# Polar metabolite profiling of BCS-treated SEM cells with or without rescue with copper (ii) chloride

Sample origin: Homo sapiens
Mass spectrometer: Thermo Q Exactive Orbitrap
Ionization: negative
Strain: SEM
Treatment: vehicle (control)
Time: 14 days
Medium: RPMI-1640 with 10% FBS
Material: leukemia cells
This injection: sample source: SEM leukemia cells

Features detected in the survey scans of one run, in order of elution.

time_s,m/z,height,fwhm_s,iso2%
141,490.881,7.8e5,5,-
141,143.071,4.0e5,69,-
141,549.969,4.0e5,4,-
141,125.061,3.8e5,13,-
141,185.082,3.6e5,25,-
141,549.949,2.8e5,6,-
141,232.024,2.6e5,3,-
141,254.698,2.3e5,4,-
141,259.034,2.2e5,6,-
141,461.041,2.2e5,4,-
141,492.876,2.1e5,4,-
141,429.022,2.1e5,6,-
141,385.035,2.0e5,4,-
141,435.033,1.9e5,6,-
141,661.058,1.7e5,5,-
141,122.025,1.6e5,10,-
141,184.961,1.4e5,4,-
141,173.082,1.3e5,63,-
141,452.970,1.1e5,4,-
141,327.073,1.0e5,11,-
142,367.031,5.5e5,13,-
142,325.166,2.9e5,4,-
143,307.046,7.2e5,16,-
143,257.981,7.1e5,4,-
143,269.067,1.3e5,21,-
143,172.098,1.3e5,6,-
144,225.077,1.2e5,25,-
145,308.050,1.2e5,14,-
146,93.034,7.1e5,15,-
146,217.977,5.7e5,9,-
147,172.991,5.0e5,10,-
147,116.907,4.9e5,15,-
147,118.904,4.8e5,15,-
147,169.098,2.0e5,97,-
149,151.040,1.3e6,18,-
149,194.906,3.6e5,48,-
149,417.047,3.0e5,19,-
149,120.901,2.1e5,12,-
149,162.894,1.3e5,13,-
149,536.985,1.3e5,22,-
149,160.897,1.2e5,12,-
149,174.023,1.1e5,10,-
150,136.017,3.4e5,12,-
150,161.001,1.0e5,12,-
150,114.002,1.0e5,21,-
152,195.066,4.7e5,15,-
152,161.025,1.3e5,15,-
152,793.548,1.0e5,21,-
154,381.981,6.3e5,14,10
155,116.928,4.7e5,87,-
155,85.029,1.7e5,82,-
155,92.025,1.0e5,20,-
156,239.020,6.9e5,12,-
156,237.041,3.4e5,14,-
156,149.001,2.4e5,12,-
156,180.005,1.7e5,14,-
157,321.025,1.0e5,14,-
158,210.023,5.7e5,20,-
158,168.013,4.4e5,37,-
158,165.056,3.3e5,15,-
158,169.014,1.8e5,25,-
158,151.999,1.6e5,14,-
158,254.013,1.5e5,15,-
158,282.008,1.5e5,16,-
158,181.051,1.5e5,14,-
158,396.947,1.1e5,23,-
159,299.041,3.2e5,12,-
159,139.007,1.6e5,17,-
159,238.018,1.4e5,14,-
159,93.019,1.2e5,30,-
159,93.001,1.1e5,39,-
161,123.045,2.0e5,23,-
161,160.040,1.3e5,12,-
161,187.061,1.1e5,50,-
162,225.041,5.0e5,18,-
162,398.970,2.0e5,17,-
162,221.946,1.6e5,10,-
162,154.999,1.4e6,23,-
162,261.040,2.7e5,14,-
162,92.022,2.1e5,58,-
162,310.003,1.2e5,14,-
164,83.014,1.3e6,11,-
164,98.025,1.9e5,36,-
164,100.986,1.6e5,69,-
164,257.925,1.1e5,38,-
165,194.046,3.2e5,17,-
165,306.034,2.9e5,16,-
165,150.002,2.2e5,88,-
165,276.932,1.6e5,45,-
165,126.905,1.6e5,20,-
165,209.046,1.4e5,33,-
167,126.012,1.9e6,15,31
167,120.999,6.0e5,63,-
167,335.041,3.7e5,21,-
167,217.035,2.5e5,17,-
167,109.029,2.4e5,11,-
167,145.051,1.6e5,84,-
167,389.986,1.5e5,17,-
167,435.033,1.4e5,18,-
167,257.067,1.1e5,21,-
167,163.040,1.0e5,30,-
168,364.061,5.0e5,30,4
168,233.972,1.5e5,6,-
168,284.024,1.2e5,20,-
168,101.061,1.0e6,32,-
168,241.035,7.0e5,20,-
168,259.046,4.1e5,12,-
168,549.969,3.0e5,15,-
168,147.020,2.9e5,58,-
168,197.009,2.4e5,29,-
168,394.975,1.9e5,6,-
168,247.046,1.6e5,11,-
168,148.041,1.2e5,18,-
168,183.030,1.1e5,18,-
170,209.057,5.7e5,30,-
170,209.009,4.5e5,15,-
170,549.950,4.1e5,20,-
170,297.062,3.0e5,21,-
170,198.954,3.0e5,55,-
170,180.989,2.9e5,88,-
170,186.023,2.7e5,17,-
170,413.942,2.7e5,17,-
170,429.022,2.4e5,12,-
170,262.940,1.6e5,12,-
170,108.996,1.6e5,84,-
170,153.979,1.4e5,17,-
170,136.040,1.4e5,49,-
170,165.031,1.4e5,20,-
170,197.046,1.1e5,26,-
170,171.988,1.1e5,36,-
170,207.030,1.0e5,17,-
171,490.881,1.1e6,42,24
171,444.973,1.9e5,87,-
171,374.046,1.1e5,15,-
171,137.036,3.1e5,35,-
173,153.067,2.5e5,29,-
173,161.989,1.7e5,69,-
174,407.002,1.2e6,27,9
174,228.023,3.1e5,12,-
174,190.055,7.7e5,17,-
174,211.073,7.4e5,12,-
174,132.013,6.4e5,9,-
174,102.002,6.2e5,9,-
174,149.024,6.0e5,15,-
174,167.035,3.1e5,18,-
174,435.014,2.9e5,10,-
174,109.041,2.2e5,14,-
174,139.040,1.5e5,18,-
174,339.035,1.4e5,17,-
174,550.953,1.4e5,16,-
174,159.103,1.3e5,39,-
174,173.039,1.2e5,15,-
174,105.019,1.2e5,45,-
174,177.092,1.1e5,21,-
174,84.009,1.0e5,32,-
176,178.051,3.8e5,15,-
176,123.056,3.2e5,26,-
176,181.062,2.4e5,20,-
176,263.056,1.8e5,11,-
176,179.046,1.4e5,41,-
176,339.029,1.2e5,12,-
176,306.968,1.2e5,25,-
176,225.052,1.1e5,18,-
177,353.049,1.1e6,11,-
177,352.991,1.6e5,11,-
177,165.019,1.3e6,17,-
177,222.982,1.2e6,50,-
177,415.007,5.0e5,12,11
177,100.040,4.9e5,11,-
177,192.067,4.7e5,26,-
177,179.995,4.5e5,66,-
177,195.041,3.9e5,23,-
177,446.971,3.6e5,43,-
177,182.046,3.0e5,24,-
177,255.051,2.5e5,19,-
177,313.057,2.5e5,21,-
177,442.932,1.7e5,28,-
177,371.017,1.7e5,9,-
177,169.026,1.7e5,14,-
177,143.035,1.4e5,45,-
177,185.046,1.2e5,30,-
177,241.108,1.2e5,15,-
177,185.009,1.1e5,11,-
177,594.964,1.1e5,44,-
177,522.854,1.1e5,33,-
177,325.014,1.0e5,8,-
177,343.067,1.0e5,36,-
177,157.014,1.0e5,11,-
177,267.051,1.0e5,12,-
178,366.971,3.8e5,28,-
179,87.009,4.0e5,12,-
179,204.034,2.5e5,21,-
179,354.053,2.1e5,11,-
179,113.024,2.0e5,17,-
179,116.035,2.0e5,11,-
179,227.997,1.8e5,36,-
179,133.087,1.7e5,12,-
179,113.036,1.3e5,9,-
179,505.997,1.1e5,9,-
180,172.958,4.0e5,55,-
180,298.914,1.5e5,36,-
180,144.111,1.2e5,57,-
182,183.012,2.7e5,57,-
182,147.030,1.6e5,82,-
182,176.039,1.3e5,21,-
183,197.021,3.6e5,19,-
183,111.004,1.6e5,9,-
183,154.947,1.5e5,50,-
185,166.054,1.5e6,126,-
185,243.992,1.3e5,31,-
185,198.041,1.3e5,21,-
186,111.012,2.0e5,12,-
186,111.039,1.7e5,5,-
188,233.046,1.4e5,14,-
188,397.947,6.2e5,27,-
188,200.002,3.0e5,54,-
188,137.024,2.6e5,24,-
188,396.947,1.0e5,11,-
189,480.891,3.3e5,21,-
189,258.921,3.2e5,53,-
189,84.017,2.4e5,10,-
189,199.025,2.0e5,24,-
189,192.013,1.7e5,30,-
189,157.051,1.5e5,60,-
189,316.011,1.2e5,4,-
189,399.942,1.1e5,17,-
189,181.014,1.1e5,15,-
189,77.013,1.1e5,36,-
191,110.991,1.6e6,7,-
191,211.061,4.7e5,12,-
191,309.062,3.7e5,12,-
191,141.019,2.1e5,25,-
191,370.973,1.7e5,14,-
191,193.062,1.6e5,21,-
191,269.030,1.3e5,9,-
191,424.958,1.3e5,17,-
191,223.985,1.2e5,4,-
191,99.045,1.0e5,44,-
192,742.956,2.6e5,13,-
192,126.020,1.5e5,18,-
192,131.035,1.3e5,57,-
192,232.925,1.3e5,3,-
192,185.046,1.1e5,6,-
192,229.036,1.0e5,8,-
194,170.046,4.2e5,13,-
194,348.978,2.1e5,19,-
194,173.046,1.1e5,13,-
194,447.015,1.0e5,9,-
195,186.004,3.2e5,9,-
195,243.051,2.0e5,16,-
195,428.012,2.0e5,34,-
195,149.010,1.6e5,64,-
195,235.025,1.5e5,28,-
195,250.145,1.5e5,9,-
195,285.025,1.2e5,16,-
195,144.030,1.2e5,15,-
195,220.147,1.1e5,11,-
197,319.970,1.3e6,15,8
197,287.041,4.4e5,16,-
197,135.971,2.5e5,25,-
197,221.155,1.5e5,7,-
197,159.066,1.4e5,61,-
197,226.181,1.3e5,4,-
197,346.981,1.3e5,19,-
197,378.988,1.3e5,5,-
197,283.046,1.1e5,24,-
197,375.939,1.1e5,10,-
197,187.061,1.0e5,10,-
198,427.032,1.1e5,6,-
198,204.981,6.4e5,13,-
198,166.999,4.9e5,16,-
198,76.970,3.9e5,103,-
198,322.981,3.4e5,13,-
198,127.004,2.3e5,30,-
198,166.016,2.1e5,12,-
198,458.943,1.9e5,6,-
198,449.012,1.3e5,15,-
198,155.035,1.1e5,13,-
199,427.165,2.8e5,7,-
199,584.909,2.8e5,9,-
199,275.041,1.8e5,11,-
199,488.911,1.1e5,9,-
200,171.030,5.2e5,13,-
200,257.030,4.1e5,13,-
200,383.966,3.6e5,21,-
200,99.009,3.3e5,15,-
200,393.988,1.7e5,21,-
200,454.994,1.6e5,12,-
200,212.002,1.3e5,16,-
201,448.920,7.9e5,24,-
201,135.030,3.9e5,13,-
201,112.987,3.0e5,7,-
201,170.010,2.9e5,16,-
201,261.149,1.8e5,4,-
201,71.014,1.6e5,9,-
201,291.949,1.5e5,7,-
201,184.894,1.1e5,6,-
201,153.975,1.0e5,6,-
201,298.048,1.0e5,30,-
202,453.991,5.1e5,16,-
202,307.046,1.2e5,12,-
203,552.935,8.0e5,12,-
203,161.009,4.8e5,12,-
203,179.035,3.7e5,19,-
203,152.984,2.8e5,6,-
203,363.108,2.6e5,7,-
203,494.970,1.7e5,72,-
203,544.967,1.7e5,18,-
203,117.056,1.6e5,30,-
203,181.026,1.5e5,33,-
203,110.993,1.5e5,9,-
203,249.171,1.2e5,3,-
204,638.028,1.1e5,11,-
204,89.024,9.8e5,19,-
204,462.901,4.5e5,36,-
204,139.051,2.7e5,30,-
204,449.922,1.9e5,13,-
204,170.995,1.8e5,15,-
204,92.022,1.6e5,6,-
204,464.893,1.4e5,18,-
204,370.930,1.1e5,17,-
205,382.973,5.5e5,22,-
206,169.000,6.5e5,13,-
206,117.019,6.0e5,16,-
206,213.041,3.7e5,15,-
206,290.979,3.5e5,22,-
206,124.012,2.2e5,10,-
206,164.035,2.1e5,6,-
206,244.985,1.9e5,16,-
206,185.046,1.6e5,7,-
206,273.061,1.4e5,4,-
207,251.020,4.9e5,15,-
207,168.030,4.6e5,24,-
207,141.955,3.9e5,13,-
207,153.988,3.0e5,15,-
207,150.989,2.8e5,13,-
207,908.840,2.3e5,18,-
207,239.020,1.8e5,12,-
207,108.995,1.6e5,7,-
207,118.005,1.6e5,25,-
207,185.028,1.5e5,18,-
207,167.035,1.4e5,6,-
207,301.995,1.3e5,6,-
208,450.915,1.1e5,15,-
208,608.891,1.0e5,15,-
209,526.861,5.0e5,20,-
209,878.867,3.0e5,15,-
209,111.986,2.7e5,15,-
209,109.041,2.3e5,13,-
209,106.996,2.1e5,13,-
209,165.056,2.0e5,10,-
209,249.150,1.9e5,15,-
209,340.963,1.3e5,7,-
209,428.177,1.0e5,12,-
210,426.843,2.5e5,10,-
210,886.860,8.6e5,22,37
210,876.870,8.3e5,18,-
210,392.986,7.2e5,38,-
210,857.888,6.4e5,15,-
210,169.988,2.6e5,7,-
210,186.965,2.1e5,16,-
210,168.012,2.1e5,9,-
210,94.990,2.0e5,9,-
210,253.036,2.0e5,12,-
210,504.915,1.6e5,7,-
211,431.933,3.2e5,16,-
211,427.879,3.0e5,12,-
211,428.873,2.2e5,15,-
211,153.007,1.5e6,19,-
211,426.898,7.3e5,13,-
211,152.984,5.0e5,6,-
211,123.056,3.2e5,6,-
211,177.997,2.0e5,21,-
211,638.029,1.4e5,4,-
213,282.008,3.2e5,12,-
213,152.971,1.9e6,37,-
213,151.963,1.2e6,37,-
213,192.030,1.1e6,37,-
213,520.963,5.5e5,11,-
213,430.940,5.4e5,12,-
213,153.988,4.0e5,6,-
213,877.871,3.9e5,13,-
213,187.960,3.3e5,18,-
213,143.966,3.1e5,9,-
213,121.041,3.0e5,13,-
213,199.948,2.9e5,16,-
213,199.960,2.4e5,6,-
213,157.962,2.4e5,12,-
214,427.015,5.6e5,19,-
214,294.960,1.6e6,35,-
214,426.704,7.8e5,13,-
214,426.976,7.5e5,15,-
214,260.923,5.8e5,34,-
214,367.971,5.0e5,25,-
214,858.883,4.2e5,13,-
214,184.979,3.2e5,12,-
214,335.947,2.7e5,13,-
214,163.077,2.6e5,13,-
214,184.895,2.2e5,13,-
214,175.025,2.1e5,6,-
